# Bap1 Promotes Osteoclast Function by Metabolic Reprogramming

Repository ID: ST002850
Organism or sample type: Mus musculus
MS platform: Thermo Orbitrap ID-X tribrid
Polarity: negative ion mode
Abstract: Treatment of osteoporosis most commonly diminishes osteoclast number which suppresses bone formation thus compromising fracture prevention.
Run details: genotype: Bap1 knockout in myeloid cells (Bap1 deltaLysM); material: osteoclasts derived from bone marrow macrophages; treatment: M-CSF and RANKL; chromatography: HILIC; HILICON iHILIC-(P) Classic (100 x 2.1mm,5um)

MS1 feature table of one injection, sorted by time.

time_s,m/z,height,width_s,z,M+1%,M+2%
478,665.217,5.0e3,7,-,-,-
478,95.952,2.2e3,13,-,-,-
478,840.041,2.2e3,7,-,-,-
478,103.004,1.5e3,9,-,-,-
478,82.452,1.3e3,7,-,-,-
480,588.075,2.2e4,7,-,-,-
480,194.906,9.2e3,11,-,-,-
480,270.926,7.9e3,7,-,-,-
480,288.132,5.7e3,9,-,-,-
480,634.072,5.3e3,7,2,52,-
480,260.125,4.0e3,9,-,-,-
480,293.534,3.8e3,9,-,-,-
480,691.184,3.4e3,9,-,-,-
480,82.453,3.3e3,7,-,-,-
480,665.210,3.2e3,30,-,-,-
480,242.115,3.0e3,9,-,-,-
480,489.065,2.9e3,9,-,-,-
480,457.539,2.8e3,9,-,-,-
480,82.454,1.9e3,7,-,-,-
480,117.929,1.8e3,53,-,-,-
482,93.001,1.6e4,31,-,-,-
482,275.089,8.0e3,7,-,-,-
484,128.035,4.5e4,11,1,8,-
486,261.073,3.9e4,9,1,10,-
486,83.025,3.0e4,11,-,-,-
486,123.902,2.9e4,28,-,-,-
486,271.058,2.2e4,9,-,-,-
486,121.041,2.0e4,44,-,-,-
486,100.986,2.0e4,27,-,-,-
486,714.245,1.8e4,9,-,-,-
486,488.564,1.2e4,14,-,-,-
486,96.977,1.0e4,22,-,-,-
486,136.040,7.7e3,20,-,-,-
486,129.056,6.3e3,224,-,-,-
486,106.041,6.2e3,35,-,-,-
486,141.021,6.0e3,14,-,-,-
486,243.062,5.9e3,7,-,-,-
486,155.046,5.3e3,16,-,-,-
486,127.897,5.3e3,23,-,-,-
486,93.019,5.1e3,52,-,-,-
486,137.036,5.0e3,223,-,-,-
486,333.534,4.9e3,11,-,-,-
486,123.056,4.9e3,96,-,-,-
486,85.004,4.7e3,20,-,-,-
486,157.087,4.5e3,221,-,-,-
486,159.066,4.4e3,22,-,-,-
486,164.035,4.3e3,12,-,-,-
486,133.052,4.0e3,11,-,-,-
486,336.039,3.5e3,16,-,-,-
486,236.106,3.5e3,16,-,-,-
486,137.024,3.5e3,23,-,-,-
486,157.051,3.4e3,25,-,-,-
486,171.139,3.4e3,20,-,-,-
486,101.036,3.2e3,18,-,-,-
486,127.040,2.9e3,25,-,-,-
486,165.067,2.7e3,18,-,-,-
486,138.020,2.7e3,18,-,-,-
486,655.110,2.5e3,12,-,-,-
486,136.052,2.4e3,27,-,-,-
486,201.113,2.3e3,31,-,-,-
486,110.036,2.3e3,151,-,-,-
486,123.020,1.9e3,20,-,-,-
486,140.072,1.9e3,9,-,-,-
487,229.047,3.2e4,9,-,-,-
487,112.052,3.0e4,183,-,-,-
487,293.176,2.8e4,16,1,21,-
487,68.017,2.4e4,9,-,-,-
487,68.017,2.3e4,7,-,-,-
487,173.497,2.1e4,9,-,-,-
487,281.249,2.1e4,11,1,20,-
487,91.030,1.7e4,39,-,-,-
487,126.905,1.6e4,22,-,-,-
487,76.970,1.6e4,14,-,-,-
487,95.980,1.5e4,68,-,-,-
487,227.202,1.4e4,12,-,-,-
487,113.036,1.4e4,16,-,-,-
487,115.051,1.3e4,136,-,-,-
487,709.117,1.2e4,9,1,55,-
487,152.786,1.0e4,9,-,-,-
487,253.218,1.0e4,11,-,-,-
487,152.788,9.9e3,9,-,-,-
487,270.813,9.8e3,7,-,-,-
487,142.051,9.7e3,22,-,-,-
487,100.040,7.9e3,80,-,-,-
487,395.088,7.4e3,11,-,-,-
487,269.213,7.3e3,12,-,-,-
487,110.025,6.6e3,97,-,-,-
487,68.128,6.6e3,9,-,-,-
487,241.217,6.0e3,16,-,-,-
487,297.244,5.7e3,9,-,-,-
487,269.249,5.5e3,14,-,-,-
487,150.056,5.4e3,11,-,-,-
487,205.160,5.4e3,16,-,-,-
487,131.035,4.9e3,186,-,-,-
487,84.009,4.6e3,12,-,-,-
487,649.099,4.6e3,7,-,-,-
487,126.031,4.6e3,223,-,-,-
487,868.293,4.6e3,13,-,-,-
487,122.025,4.6e3,221,-,-,-
487,144.045,4.4e3,11,-,-,-
487,76.267,4.4e3,9,-,-,-
487,129.031,4.3e3,12,-,-,-
487,76.268,4.2e3,9,-,-,-
487,119.035,4.1e3,10,-,-,-
487,101.061,3.9e3,18,-,-,-
487,149.047,3.8e3,12,-,-,-
487,202.079,3.6e3,7,-,-,-
487,118.041,3.5e3,97,-,-,-
487,327.309,3.4e3,11,-,-,-
487,166.051,3.4e3,14,-,-,-
487,134.036,3.4e3,11,-,-,-
487,248.973,3.3e3,9,-,-,-
487,169.098,3.3e3,16,-,-,-
487,221.155,3.3e3,25,-,-,-
487,107.025,3.2e3,23,-,-,-
487,133.041,2.9e3,35,-,-,-
487,312.823,2.6e3,10,-,-,-
487,151.051,2.6e3,27,-,-,-
487,96.985,2.6e3,23,-,-,-
487,132.020,2.5e3,25,-,-,-
487,134.061,2.5e3,12,-,-,-
487,117.046,2.5e3,12,-,-,-
487,149.044,2.1e3,12,-,-,-
489,917.219,4.2e4,7,2,68,-
489,272.089,3.0e4,9,-,-,-
489,130.087,2.8e4,27,-,-,-
489,336.050,2.6e4,9,-,-,-
489,306.077,2.3e4,9,1,10,-
489,98.025,2.3e4,5,1,9,-
489,99.020,2.2e4,14,-,-,-
489,554.123,2.2e4,9,1,21,-
489,304.061,2.0e4,9,-,-,-
489,787.107,2.0e4,9,1,28,-
489,338.048,1.8e4,9,-,-,-
489,667.064,1.2e4,7,1,27,34
489,305.057,1.0e4,10,-,-,-
489,119.025,9.2e3,29,-,-,-
489,97.041,8.8e3,81,-,-,-
489,114.936,8.6e3,31,-,-,-
489,96.009,8.3e3,31,-,-,-
489,279.233,8.0e3,18,-,-,-
489,171.103,7.5e3,14,-,-,-
489,173.495,7.1e3,11,-,-,-
489,305.082,6.5e3,9,-,-,-
489,699.125,6.1e3,7,-,-,-
489,125.036,5.5e3,22,-,-,-
489,305.080,5.3e3,10,-,-,-
489,185.082,5.1e3,27,-,-,-
489,158.082,5.1e3,12,-,-,-
489,68.128,4.8e3,10,-,-,-
489,77.014,4.7e3,12,-,-,-
489,127.051,4.6e3,103,-,-,-
489,171.066,4.6e3,9,-,-,-
489,276.558,4.6e3,7,-,-,-
489,245.093,4.4e3,10,-,-,-
489,68.127,4.3e3,9,-,-,-
489,116.025,4.1e3,25,-,-,-
489,928.713,4.0e3,7,-,-,-
489,99.045,4.0e3,9,-,-,-
489,111.056,3.9e3,22,-,-,-
489,179.054,3.9e3,10,-,-,-
489,143.071,3.6e3,18,-,-,-
489,142.041,3.6e3,20,-,-,-
489,144.030,3.4e3,16,-,-,-
489,146.025,3.4e3,286,-,-,-
489,136.077,3.3e3,18,-,-,-
489,198.954,3.3e3,20,-,-,-
489,185.118,3.2e3,12,-,-,-
489,173.082,3.2e3,20,-,-,-
489,224.983,3.2e3,10,-,-,-
489,179.056,3.1e3,9,-,-,-
489,96.971,3.1e3,12,-,-,-
489,113.061,3.0e3,14,-,-,-
489,132.929,2.9e3,16,-,-,-
489,115.076,2.9e3,9,-,-,-
489,141.067,2.7e3,14,-,-,-
489,157.062,2.5e3,18,-,-,-
489,105.046,2.3e3,16,-,-,-
489,103.015,2.2e3,22,-,-,-
489,135.031,2.1e3,23,-,-,-
489,135.056,2.0e3,14,-,-,-
489,227.166,2.0e3,16,-,-,-
489,154.051,2.0e3,18,-,-,-
489,194.869,1.9e3,16,-,-,-
491,74.025,2.8e4,18,-,-,-
491,75.009,2.8e4,11,-,-,-
491,611.168,1.5e4,9,-,-,-
491,91.040,1.1e4,53,-,-,-
491,88.004,1.1e4,76,-,-,-
491,380.015,8.2e3,5,-,-,-
491,74.991,5.8e3,10,-,-,-
491,81.046,5.3e3,12,-,-,-
491,164.072,5.0e3,144,-,-,-
491,120.057,3.9e3,37,-,-,-
491,143.108,3.3e3,54,-,-,-
491,213.186,2.7e3,12,-,-,-
491,140.035,2.6e3,27,-,-,-
491,514.671,2.6e3,12,-,-,-
491,157.052,2.3e3,18,-,-,-
491,243.124,2.0e3,23,-,-,-
